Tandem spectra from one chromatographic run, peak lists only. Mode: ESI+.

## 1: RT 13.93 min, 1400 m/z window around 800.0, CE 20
124.0960	100

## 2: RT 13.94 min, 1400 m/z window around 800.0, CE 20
124.1031	100

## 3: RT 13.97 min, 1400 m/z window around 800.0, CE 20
124.0988	100

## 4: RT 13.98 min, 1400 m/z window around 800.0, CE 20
124.0952	100

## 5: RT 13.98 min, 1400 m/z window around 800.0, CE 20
124.0922	54
124.0977	100

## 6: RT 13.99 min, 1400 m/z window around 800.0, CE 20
124.0988	100

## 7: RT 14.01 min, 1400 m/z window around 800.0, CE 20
124.0964	100

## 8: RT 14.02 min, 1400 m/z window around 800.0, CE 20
124.0973	100

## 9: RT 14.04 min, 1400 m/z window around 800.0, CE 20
124.0924	50
124.0975	100

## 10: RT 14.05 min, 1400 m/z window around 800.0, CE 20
1497.7526	100

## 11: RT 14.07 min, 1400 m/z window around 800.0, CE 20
124.0972	100

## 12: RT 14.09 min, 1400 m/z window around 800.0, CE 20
124.0973	100
900.2100	60

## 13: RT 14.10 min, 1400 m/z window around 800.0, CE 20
124.0964	100

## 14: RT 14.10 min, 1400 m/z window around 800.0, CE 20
124.0958	100

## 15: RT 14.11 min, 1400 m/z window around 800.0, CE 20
124.0967	100

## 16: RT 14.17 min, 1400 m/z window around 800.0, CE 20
124.0961	100

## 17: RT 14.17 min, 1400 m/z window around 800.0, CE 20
124.0950	100

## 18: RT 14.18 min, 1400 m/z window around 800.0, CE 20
124.0968	100

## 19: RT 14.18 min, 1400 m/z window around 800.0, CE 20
124.0975	100

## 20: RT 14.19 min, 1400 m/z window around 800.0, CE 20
124.0980	100

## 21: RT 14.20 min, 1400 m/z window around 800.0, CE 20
124.0954	100

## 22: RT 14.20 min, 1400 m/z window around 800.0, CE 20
124.0972	100

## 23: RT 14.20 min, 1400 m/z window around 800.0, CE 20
124.0928	100

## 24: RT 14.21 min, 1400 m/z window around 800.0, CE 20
124.0966	100

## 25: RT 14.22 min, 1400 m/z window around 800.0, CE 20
124.0974	100

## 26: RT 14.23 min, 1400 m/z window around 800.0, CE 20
124.0980	100

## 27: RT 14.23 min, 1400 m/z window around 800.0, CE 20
124.0991	100

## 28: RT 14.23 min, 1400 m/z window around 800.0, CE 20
124.0959	100
304.3304	60

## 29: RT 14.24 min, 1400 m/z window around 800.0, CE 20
124.0959	100
304.3244	43

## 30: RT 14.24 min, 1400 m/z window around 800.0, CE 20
124.0963	82
304.3171	100
304.3329	69
304.3487	22

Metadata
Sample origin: Centella asiatica
Mass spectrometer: Waters Synapt-XS
Study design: Callus of Centella asiatica was grown under white fluorescent light, giving white callus, or under white LED light, giving purple callus. Methanolic extracts of the two callus lines were profiled by untargeted UHPLC-HDMS to find newly synthesised anthocyanins and co-pigments.
Material: callus
Extract: methanol
Treatment: white fluorescent light
Method: HSS T3 C18 reversed phase, positive ESI, Synapt XS
Callus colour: white
Study: Reprogramming the metabolome of Centella asiatica (L.) Urban callus: Profiling of newly synthesized cryptic anthocyanins triggered by LED light exposure
Repository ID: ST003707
